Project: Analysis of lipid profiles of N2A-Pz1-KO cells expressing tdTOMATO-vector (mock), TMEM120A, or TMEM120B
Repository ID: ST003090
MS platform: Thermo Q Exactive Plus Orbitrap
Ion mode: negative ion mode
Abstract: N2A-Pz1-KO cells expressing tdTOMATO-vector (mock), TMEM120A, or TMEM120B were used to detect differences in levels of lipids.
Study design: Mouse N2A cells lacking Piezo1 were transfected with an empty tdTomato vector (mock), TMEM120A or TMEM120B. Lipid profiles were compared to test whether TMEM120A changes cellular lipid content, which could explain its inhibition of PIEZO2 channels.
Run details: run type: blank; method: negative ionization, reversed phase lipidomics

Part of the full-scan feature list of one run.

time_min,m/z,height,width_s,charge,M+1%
14.96,293.1791,6.5e4,206,-,-
14.96,498.9695,2.9e4,5,-,-
14.96,411.3477,2.1e4,11,-,-
14.97,438.4394,3.6e4,12,-,-
14.97,394.1748,2.5e4,43,-,-
14.97,469.0289,2.1e4,5,-,-
14.97,615.9285,2.1e4,17,-,-
14.97,429.8768,2.1e4,15,-,-
14.98,372.0651,2.6e4,17,-,-
14.98,243.1236,1.9e4,17,-,-
14.99,550.5641,8.0e4,20,-,-
14.99,368.9304,3.4e4,9,-,-
14.99,431.0324,2.5e4,20,-,-
14.99,355.1112,1.8e4,10,-,-
14.99,510.9878,1.8e4,8,-,-
14.99,466.3103,1.7e4,11,-,-
15.00,448.2735,2.3e4,7,-,-
15.00,794.6614,2.1e4,9,-,-
15.00,418.9739,2.0e4,9,-,-
15.00,747.6299,1.9e4,10,-,-
15.00,245.8946,1.8e4,10,-,-
15.01,257.2369,3.0e4,29,-,-
15.01,431.0868,1.9e4,29,-,-
15.01,293.0283,1.8e4,7,-,-
15.01,523.3307,1.7e4,8,-,-
15.01,373.0626,2.2e4,10,-,-
15.01,347.9655,1.9e4,5,-,-
15.02,298.0465,3.8e4,22,-,-
15.02,299.1489,2.2e4,30,-,-
15.02,287.1497,1.8e4,8,-,-
15.03,328.9304,2.9e4,29,-,-
15.03,321.2102,2.0e4,28,-,-
15.03,454.9904,1.8e4,7,-,-
15.04,393.2676,4.4e4,70,-,-
15.04,793.6580,3.4e4,14,-,-
15.04,494.9688,3.3e4,22,-,-
15.04,445.0845,3.1e4,25,-,-
15.04,285.0830,2.6e4,23,-,-
15.04,464.0149,2.3e4,24,-,-
15.04,432.0286,2.2e4,52,-,-
15.05,274.9628,2.8e4,38,-,-
15.05,557.4937,2.4e4,8,-,-
15.05,394.9756,2.4e4,49,-,-
15.06,652.9501,2.5e4,25,-,-
15.06,234.1579,2.3e4,4,-,-
15.06,203.9409,2.2e4,13,-,-
15.06,539.5038,1.9e4,18,-,-
15.06,229.1080,1.8e4,8,-,-
15.06,659.5383,1.8e4,8,-,-
15.06,343.1758,1.8e4,3,-,-
15.07,467.3028,4.2e4,9,-,-
15.07,270.2519,5.3e4,212,-,-
15.07,387.0036,2.0e4,16,-,-
15.07,259.1185,2.0e4,23,-,-
15.07,523.3302,1.8e4,3,-,-
15.08,668.6640,2.6e4,10,-,-
15.08,649.9531,2.2e4,7,-,-
15.08,402.9904,2.0e4,21,-,-
15.08,285.2069,2.0e4,6,-,-
15.08,519.1486,1.9e4,6,-,-
15.09,466.4706,3.2e4,8,-,-
15.09,206.9423,2.7e4,9,-,-
15.09,313.1913,2.0e4,8,-,-
15.09,466.3103,2.0e4,6,-,-
15.09,489.8976,1.9e4,12,-,-
15.09,283.1551,1.9e4,8,-,-
15.10,289.0341,4.7e4,253,-,-
15.10,548.5487,2.7e4,11,-,-
15.10,227.1289,2.5e4,116,-,-
15.10,273.8317,2.4e4,6,-,-
15.10,259.8160,2.1e4,13,-,-
15.10,235.9791,2.1e4,12,-,-
15.10,348.2752,1.9e4,11,-,-
15.10,665.3546,1.7e4,10,-,-
15.11,493.8659,2.5e4,37,-,-
15.11,357.0680,1.9e4,23,-,-
15.12,684.5875,4.0e4,12,-,-
15.12,323.1063,3.6e4,67,-,-
15.12,596.5448,2.6e4,12,-,-
15.12,653.6449,1.9e4,12,-,-
15.12,344.0907,1.7e4,17,-,-
15.13,477.4673,5.1e4,13,-,-
15.13,682.6812,3.2e4,14,-,-
15.13,386.8890,2.2e4,26,-,-
15.13,403.9271,2.1e4,4,-,-
15.13,217.1080,2.1e4,8,-,-
15.13,580.3961,1.9e4,8,-,-
15.13,453.3946,1.8e4,28,-,-
15.13,429.0510,6.7e4,87,-,-
15.13,239.0955,4.8e4,17,-,-
15.13,637.6138,2.2e4,11,-,-
15.13,695.6569,1.9e4,15,-,-
15.13,371.1239,1.8e4,24,-,-
15.14,667.6605,4.1e4,13,-,-
15.14,397.1583,2.8e4,30,-,-
15.14,432.9533,2.0e4,31,-,-
15.14,420.2423,1.8e4,3,-,-
15.15,547.5452,5.1e4,18,-,-
15.15,452.4551,4.3e4,11,-,-
15.15,365.2363,3.1e4,45,-,-
